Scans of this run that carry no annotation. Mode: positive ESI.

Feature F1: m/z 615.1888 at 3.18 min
337.104|999
301.069|300
338.110|275
337.154|137
302.075|86
323.071|86
339.110|85
303.090|82
187.074|77
556.988|75
335.187|73
203.103|71
262.022|70
488.208|70
382.023|67
541.045|67
324.064|66
356.396|66
280.169|63
335.216|63
335.952|63
337.042|63
334.106|62
334.161|61
339.898|61
340.423|61
492.130|60
101.071|58
292.735|57
303.065|57
520.024|57
341.080|56
358.057|55
411.010|55
226.116|53
122.056|52

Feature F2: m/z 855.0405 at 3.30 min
314.996|999
293.013|592
271.035|216
597.008|165
308.982|162
315.994|140
295.012|136
607.008|136
618.998|133
294.017|129
310.984|107
311.986|105
535.018|95
638.007|90
220.039|84
637.008|84
462.992|83
175.034|80
638.999|80
311.027|78
446.754|78
603.045|78
681.005|78
725.225|70
335.002|68
442.960|68
460.681|68
602.012|68
602.056|68
620.974|68
727.980|67
598.022|66
602.999|66
316.990|62
456.938|62
311.109|61

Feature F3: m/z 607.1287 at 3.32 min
337.103|999
338.107|298
339.110|197
316.012|101
314.995|75
492.011|73
294.011|72
338.178|71
253.988|64
471.215|64
156.003|63
293.014|63
335.182|62
420.006|62
533.988|60
384.991|59
525.269|59
528.175|54
291.695|53
337.893|53
253.023|52
320.143|52
321.129|49
335.245|49
333.010|48
271.038|47
363.009|47
438.989|45
157.010|43
301.762|43
411.982|43
425.803|43
337.152|42
199.038|41
557.040|41
337.268|40

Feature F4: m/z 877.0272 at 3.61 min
307.001|999
308.999|318
308.003|135
327.008|94
310.003|71
307.053|62
325.010|58
326.015|51
346.991|45
126.855|33
325.051|33
254.083|32
306.804|32
154.994|31
627.026|31
328.978|31
294.892|30
289.279|28
311.020|27
593.032|27
119.013|26
242.853|26
140.013|26
244.977|26
591.030|26
76.089|25
135.818|25
470.939|25
306.874|24
664.946|24
764.168|24
287.012|23
308.049|23
595.164|23
156.013|23
285.018|23

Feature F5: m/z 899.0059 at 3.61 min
328.983|999
330.981|391
307.003|332
308.998|218
329.985|166
648.976|122
646.968|102
325.012|96
348.995|91
650.958|87
332.974|67
543.225|62
156.013|60
634.004|58
715.893|58
68.977|56
818.369|56
310.006|55
634.991|54
522.994|52
208.798|51
281.735|50
630.956|50
244.943|49
624.987|49
344.950|46
628.978|46
324.068|45
346.992|45
332.264|43
401.013|42
510.036|42
843.964|42
627.060|41
652.978|41
714.893|41

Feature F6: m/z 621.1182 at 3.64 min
337.103|999
338.104|185
133.082|124
136.059|120
303.963|117
334.020|110
497.853|110
539.998|110
134.999|106
308.997|103
105.986|99
263.117|99
477.989|97
531.832|97
371.214|96
281.141|94
335.207|90
491.861|89
331.960|87
398.961|87
309.166|85
476.994|84
550.883|84
331.992|80
376.997|80
448.946|80
281.098|77
382.945|77
498.990|77
500.145|75
108.036|73
125.030|73
307.191|73
375.158|73
570.863|71
316.016|70

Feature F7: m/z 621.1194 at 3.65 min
337.103|999
540.019|174
299.123|163
306.997|159
338.111|151
322.152|135
353.987|135
337.166|129
555.226|125
333.958|123
171.952|116
291.311|114
328.982|112
555.034|112
69.896|110
559.046|110
169.120|102
298.096|100
330.986|100
330.281|96
460.941|96
309.156|94
483.909|90
533.052|88
329.992|86
341.161|86
405.860|84
475.991|84
339.111|82
477.991|82
558.036|82
456.963|80
524.253|80
361.303|78
386.923|78
494.245|78

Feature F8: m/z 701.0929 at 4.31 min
355.044|999
333.061|406
356.047|173
334.065|66
357.040|50
681.089|45
335.055|29
661.104|27
391.023|26
373.052|25
388.042|23
389.051|23
386.043|22
164.106|20

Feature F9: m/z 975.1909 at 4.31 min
355.044|999
356.046|192
333.060|108
357.043|78
335.055|30
666.128|26
373.054|25
334.060|22

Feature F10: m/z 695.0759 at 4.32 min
385.048|999
385.144|358
659.098|343
311.074|186
333.069|165
403.064|130
387.181|106
133.105|103
660.912|103
349.182|100
677.106|100
660.102|98
383.272|96
299.955|93
369.010|91
403.029|89
682.072|89
672.441|86
682.131|86
367.035|83
652.075|81
661.108|81
663.102|81
450.063|79
506.943|79
662.104|79
213.065|78
386.117|78
409.018|78
450.008|78
678.097|78
353.221|76
376.861|76
386.046|76
404.037|76
349.023|74

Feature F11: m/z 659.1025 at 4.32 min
349.038|999
350.039|241
351.031|216
333.066|191
334.068|171
276.811|160
352.034|133
302.087|129
659.096|119
308.946|110
353.101|108
351.128|106
311.081|104
349.099|104
572.070|104
347.075|102
500.015|102
351.213|100
353.187|98
353.344|96
486.988|94
557.073|94
399.978|90
598.077|87
347.179|85
363.214|85
355.057|83
446.998|83
621.294|83
656.377|83
497.108|79
557.040|79
601.953|79
424.991|77
567.008|77
332.855|75

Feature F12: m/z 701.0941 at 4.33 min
355.044|999
333.062|704
356.047|175
357.042|169
334.062|166
335.055|88
177.170|48
429.029|48
311.070|43
385.064|39
287.874|37
250.902|36
332.151|36
389.041|34
391.012|34
133.089|33
124.084|31
306.289|31
695.293|31
323.277|31
190.118|30
403.069|30
339.221|30
215.101|29
608.118|29
230.121|28
374.045|28
681.076|28
242.934|28
123.011|27
385.028|27
589.990|26
356.167|26
391.181|26
556.894|26
309.092|25

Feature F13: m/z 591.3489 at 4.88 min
278.189|999
279.192|253
233.130|108
146.092|54
89.060|52
117.068|51
133.084|47
234.132|39
280.194|37
102.069|33
177.112|30
191.086|28
219.120|28
105.071|28
218.106|25
525.290|23
124.081|21
205.105|20

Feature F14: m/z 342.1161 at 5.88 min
268.097|999
314.086|452
342.116|420
334.095|328
328.099|228
269.100|225
333.109|187
286.105|160
276.090|114
294.098|105
316.084|90
319.093|78
287.108|64
240.071|61
258.080|57
335.102|50
315.086|49
305.079|48
298.082|43
212.106|40
292.105|38
240.109|36
307.082|36
336.101|34
200.846|32
310.359|30
314.142|30
332.033|30
171.098|29
319.304|29
184.108|28
208.944|28
303.107|28

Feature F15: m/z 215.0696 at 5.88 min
184.111|999
212.105|773
177.014|195
213.110|176
153.062|160
201.060|160
186.822|155
185.122|152
215.066|149
150.864|146
129.121|144
175.086|136
168.082|133
172.957|133
58.894|128
139.055|117
172.056|112
111.120|93

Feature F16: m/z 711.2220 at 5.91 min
416.100|999
398.090|403
336.118|330
417.104|260
399.093|112
337.121|110
418.107|88
711.218|68
388.075|61
400.097|45
268.099|43
314.135|40
286.103|35
416.177|32
334.107|29
415.354|29
352.119|29
293.082|28
300.183|28
414.779|28
308.090|27
440.361|27
398.183|27
254.273|27
336.173|27
329.256|26
300.155|26
324.046|26
434.103|26
468.174|26
335.759|25
413.760|25
398.866|25
412.988|25
373.112|24
387.337|24

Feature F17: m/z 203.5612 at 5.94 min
184.109|999
97.990|408
97.102|317
169.927|290
176.114|274
137.097|269
148.055|252
121.015|247
112.991|193

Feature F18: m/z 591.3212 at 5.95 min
278.190|999
279.187|365
336.117|282
191.082|119
151.094|110
425.225|108
249.151|106
214.137|101
338.109|99
308.094|92
247.025|88
337.134|88
230.991|86
234.141|86
144.117|84
203.086|84
379.029|84
519.032|84
233.127|82
280.195|82
261.138|81
393.004|81
376.873|79
392.043|77
414.156|75
424.086|75
472.969|73
281.121|71
542.035|68
279.235|66
314.142|64
402.084|64
452.707|64
181.058|62
359.940|62
466.863|62

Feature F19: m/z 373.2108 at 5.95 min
268.097|999
212.105|585
286.105|478
269.099|287
180.953|203
216.977|201
287.106|175
111.895|136
202.226|134
302.094|120
286.150|117
186.925|115
332.217|98
313.202|96
139.935|84
373.212|84
268.132|74

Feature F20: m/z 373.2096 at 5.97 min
268.095|999
234.963|131
269.090|131
150.123|117
212.117|104
93.072|100
225.036|100
286.100|100
287.126|100
308.084|98
98.044|96
184.116|96
129.051|94
149.053|88
238.981|84
370.318|82
271.100|80
176.954|76
213.105|65
270.086|65
361.129|63
183.174|55
268.220|53

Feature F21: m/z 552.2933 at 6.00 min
336.119|999
337.119|438
338.121|216
308.087|83
309.005|80
481.965|80
221.128|75
487.058|74
210.911|67
228.785|60
274.900|60
324.963|60
411.115|60
454.900|59
304.961|57
135.001|55
176.072|54
236.241|53
243.123|53
262.869|53
304.042|53
327.401|52
236.966|51
320.954|51
239.153|50
344.938|47
446.006|46
337.166|43
311.088|42
314.883|42
352.989|42
318.963|40
423.010|40
284.934|38
409.026|37
361.008|35

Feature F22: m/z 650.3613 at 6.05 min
336.120|999
337.230|189
337.127|164
106.062|134
474.081|134
102.075|122
461.979|118
311.709|116
439.006|116
377.784|114
359.171|113
338.229|109
237.162|107
394.933|105
217.979|104
356.768|104
571.305|104
334.925|102
300.948|100
387.208|100
409.094|100
524.923|100
335.107|98
344.820|97
580.895|97
612.594|97
432.892|95
641.907|95
217.044|93
362.055|93
219.105|91
525.041|89
245.210|88
505.816|86
164.029|84
353.056|82

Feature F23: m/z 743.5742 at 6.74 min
184.072|999
220.995|143
292.181|143
185.076|137
604.317|135
124.994|124
132.100|124
430.089|118
314.293|116
603.534|116
320.844|114
368.179|112
282.139|106
372.164|106
357.151|102
86.096|100
200.855|98
383.863|98
412.778|96
474.860|96
469.857|94
136.050|92
201.072|92
476.074|92
675.771|92
254.822|90
537.491|90
548.762|86
601.520|86
346.905|84
592.921|84
604.547|84
192.911|82
337.937|80
684.043|80
395.977|79

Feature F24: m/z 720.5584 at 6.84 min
184.072|999
361.271|199
129.054|145
135.004|145
481.166|145
279.271|141
404.847|139
398.719|135
190.020|130
637.111|126
127.031|124
482.838|122
185.076|116
286.951|113
104.103|109
365.973|109
553.054|109
535.919|107
176.069|105
364.719|103
468.169|101
513.332|101
138.905|96
298.961|96
313.294|96
364.150|96
364.264|96
461.769|96
503.966|96
681.480|92
577.517|90
345.001|88
358.147|86
422.074|86
513.909|86
450.075|83

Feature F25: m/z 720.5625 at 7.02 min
184.072|999
185.076|249
186.078|167
553.074|158
126.001|155
290.088|151
368.931|149
260.955|144
86.095|140
343.187|135
585.168|135
124.996|133
405.152|128
576.540|128
145.996|126
374.780|126
177.112|121
555.081|121
220.062|119
135.001|117
449.077|117
189.125|114
347.839|114
679.465|114
177.065|112
547.329|112
603.013|112
256.819|110
414.873|107
447.090|105
521.113|105
364.245|103
513.044|103
635.076|103
651.939|103
416.871|101

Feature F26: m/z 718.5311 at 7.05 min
184.071|999
185.076|163
547.328|153
157.087|151
243.268|143
422.887|137
421.029|131
394.037|127
235.133|125
109.099|119
280.874|115
565.527|115
134.088|113
371.156|113
133.085|111
135.006|111
418.858|111
216.918|103
185.103|101
107.968|99
451.219|99
716.567|99
340.030|97
153.062|95
577.543|91
592.775|91
162.057|89
435.929|89
465.309|89
679.464|89
177.107|87
397.945|87
338.275|85
471.884|85
577.510|85
701.497|85

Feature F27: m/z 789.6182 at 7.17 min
184.072|999
605.565|143
185.078|130
316.928|116
135.004|99
127.148|90
270.900|88
462.231|88
603.525|88
177.051|87
337.170|87
157.971|85
603.564|85
410.825|84
607.560|82
732.500|82
307.919|81
500.278|81
274.086|79
324.984|79
518.764|79
186.078|78
324.959|78
392.798|78
584.888|78
140.065|76
601.500|76
524.367|74
371.140|73
311.256|68
424.667|68
752.043|68
786.580|68
787.528|68
403.273|67
614.893|67

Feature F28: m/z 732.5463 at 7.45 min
184.073|999
339.286|240
502.927|176
235.118|151
89.061|135
264.270|135
501.132|127
177.160|121
176.035|113
285.135|113
391.036|111
557.383|111
474.999|109
362.960|107
419.196|105
329.848|103
162.995|101
686.729|99
319.219|97
245.999|95
279.271|95
321.906|95
401.949|95
630.929|93
587.544|91
438.881|89
533.167|89
342.219|87
375.832|87
392.291|87
398.763|85
104.085|83
378.999|83
547.055|83
585.514|83
730.589|81

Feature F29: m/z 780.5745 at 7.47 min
184.074|999
392.299|277
725.546|210
719.498|182
387.301|165
361.001|163
171.114|161
337.261|158
575.510|156
167.925|154
146.977|151
542.483|142
504.020|140
527.319|140
135.003|137
649.449|128
346.028|126
463.206|126
202.996|123
225.110|123
348.043|123
573.974|123
605.637|123
457.299|121
517.249|121
163.114|119
226.015|119
359.040|119
201.167|116
477.937|116
544.997|116
337.104|114
446.851|114
464.019|114
478.702|112
537.915|109

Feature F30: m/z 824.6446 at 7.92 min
184.073|999
821.618|241
765.559|227
768.587|178
824.641|178
822.576|174
185.078|170
244.091|156
204.088|149
264.266|147
422.847|145
180.983|140
376.927|138
769.539|136
119.050|132
768.493|132
487.058|127
534.834|127
667.075|127
725.555|127
253.273|125
169.042|120
764.549|116
410.914|114
517.932|112
655.746|112
135.892|109
386.290|107
668.493|107
767.576|107
652.634|105
486.743|103
709.515|103
246.080|100
603.652|100
446.918|98

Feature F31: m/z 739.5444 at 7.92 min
184.073|999
203.176|105
164.007|104
88.863|80
129.056|76
185.187|69
194.882|69
736.560|67
184.108|63
277.219|63
168.110|61
270.965|61
401.268|61
72.925|60
223.140|60
281.301|60
361.270|60
502.323|60
125.001|59
362.881|59
363.286|59
293.277|58
338.303|57
185.074|56
435.021|56
136.003|54
235.161|54
274.963|53
345.060|53
378.270|53
681.474|53
596.795|51
594.994|49
636.143|48
146.886|47
291.003|47

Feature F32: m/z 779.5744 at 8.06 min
184.071|999
388.296|350
389.304|243
361.271|236
637.551|225
392.294|214
91.052|175
169.213|170
256.816|166
175.147|151
509.327|151
224.011|149
124.120|142
191.038|142
396.923|140
666.467|140
95.085|138
175.113|135
436.731|131
440.227|131
777.508|129
522.352|127
712.514|127
93.066|122
146.983|120
343.319|120
418.301|118
497.046|118
190.950|116
287.234|116
362.269|116
763.530|116
464.302|114
542.484|114
547.840|114
575.491|114

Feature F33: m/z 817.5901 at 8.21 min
184.074|999
146.983|156
757.519|153
795.628|147
203.177|124
817.584|118
233.172|113
789.578|108
633.516|105
86.096|102
135.001|102
176.074|101
794.612|99
611.537|96
84.048|93
731.885|93
185.074|90
186.070|90
344.282|89
483.367|89
630.625|89
354.990|87
757.607|87
814.007|87
214.073|86
274.097|86
464.354|86
87.097|84
233.059|82
420.846|82
629.592|82
384.140|79
501.052|79
332.967|76
505.003|76
758.513|76

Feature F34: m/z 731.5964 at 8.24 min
184.071|999
338.269|112
339.291|104
337.278|92
109.102|85
126.841|79
93.076|67
289.289|65
293.303|65
416.011|65
586.528|65
669.486|65
587.526|64
221.137|63
292.303|63
586.635|63
100.092|62
390.277|61
588.548|60
247.235|59
203.174|57
153.124|56
460.139|56
185.079|55
312.257|55
165.157|54
459.180|54
452.863|53
232.902|52
135.119|51
323.299|51
340.357|50
465.318|50
303.966|49
546.446|49
674.500|49

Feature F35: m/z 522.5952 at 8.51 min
522.592|999
176.067|127
296.108|121
381.336|97
174.015|88
173.077|81
260.848|81
250.927|78
134.997|73
358.211|73
80.952|71
204.986|70
233.162|70
226.948|67
496.842|66
493.970|64
209.108|63
520.251|60
520.368|60
155.145|58
342.274|58
385.118|58
229.112|57
389.100|57
335.045|54
184.074|51
412.002|51
520.296|51
348.373|48
517.615|46
514.625|41
268.855|40
166.154|33

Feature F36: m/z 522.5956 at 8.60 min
522.595|999
233.202|120
268.292|120
249.148|118
337.236|115
270.312|106
244.840|87
341.296|87
474.310|84
305.951|79
337.276|79
384.978|79
256.819|77
361.341|77
176.069|75
184.077|69
513.089|67
261.137|65
436.465|65
352.183|63
519.299|63
261.906|62
273.146|60
344.045|60
370.915|60
164.932|58
279.165|58
227.952|57
330.147|51
419.965|50

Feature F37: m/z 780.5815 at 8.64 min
184.073|999
636.544|113
361.278|107
637.543|93
95.085|84
776.543|84
175.147|78
721.468|77
135.002|76
45.959|71
598.481|70
575.497|67
184.033|66
219.175|65
497.285|65
330.285|64
351.210|64
93.068|63
119.087|63
500.869|63
387.283|62
667.478|62
279.966|61
420.357|61
597.485|61
191.857|59
365.931|59
389.312|59
108.947|58
125.001|57
185.025|57
332.982|57
404.172|57
722.471|57
727.015|57
146.983|56

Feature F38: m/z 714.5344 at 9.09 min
184.073|999
575.496|132
532.474|101
509.495|98
655.468|89
714.537|83
576.529|74
185.079|72
166.129|64
294.278|56
383.929|56
255.082|54
477.241|54
146.980|52
531.529|52
362.006|51
221.128|50
265.259|49
496.271|49
186.078|47
337.112|46
533.484|43
577.511|42
125.001|41
710.552|41
454.239|40
551.256|40
241.100|39
309.292|39
656.479|38
276.058|36
301.811|36
378.271|36
409.879|36
531.474|36
396.852|35

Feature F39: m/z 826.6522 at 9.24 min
184.073|999
185.079|170
305.981|170
710.518|157
768.590|119
300.045|118
766.549|115
153.895|112
60.035|98
86.093|98
156.045|97
690.966|91
771.492|90
124.999|88
216.064|87
770.504|87
509.009|84
744.504|84
763.537|83
284.000|81
489.228|81
771.632|80
443.249|78
93.968|77
562.902|77
548.888|76
764.590|76
772.475|76
130.158|74
768.499|73
308.890|71
363.085|70
387.298|70
502.695|69
504.212|69
736.506|69

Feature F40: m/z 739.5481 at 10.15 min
184.071|999
361.272|306
681.486|243
683.478|216
378.273|209
146.979|167
182.030|130
218.958|127
258.817|125
190.017|116
311.291|112
129.061|107
176.992|107
269.226|107
735.519|107
185.079|103
226.939|102
379.281|102
493.781|102
122.874|98
735.476|98
296.937|96
361.027|96
361.738|96
479.063|96
189.128|94
384.432|94
523.962|94
535.198|94
588.543|94
121.102|92
325.780|92
316.861|91
557.497|91
229.143|89
381.178|89

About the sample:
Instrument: maXis
Study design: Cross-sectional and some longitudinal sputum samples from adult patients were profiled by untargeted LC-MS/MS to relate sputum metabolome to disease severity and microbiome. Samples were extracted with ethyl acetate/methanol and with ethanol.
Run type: pooled QC
Method: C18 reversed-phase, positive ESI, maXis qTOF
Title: Cross Sectional CF Sputum Samples
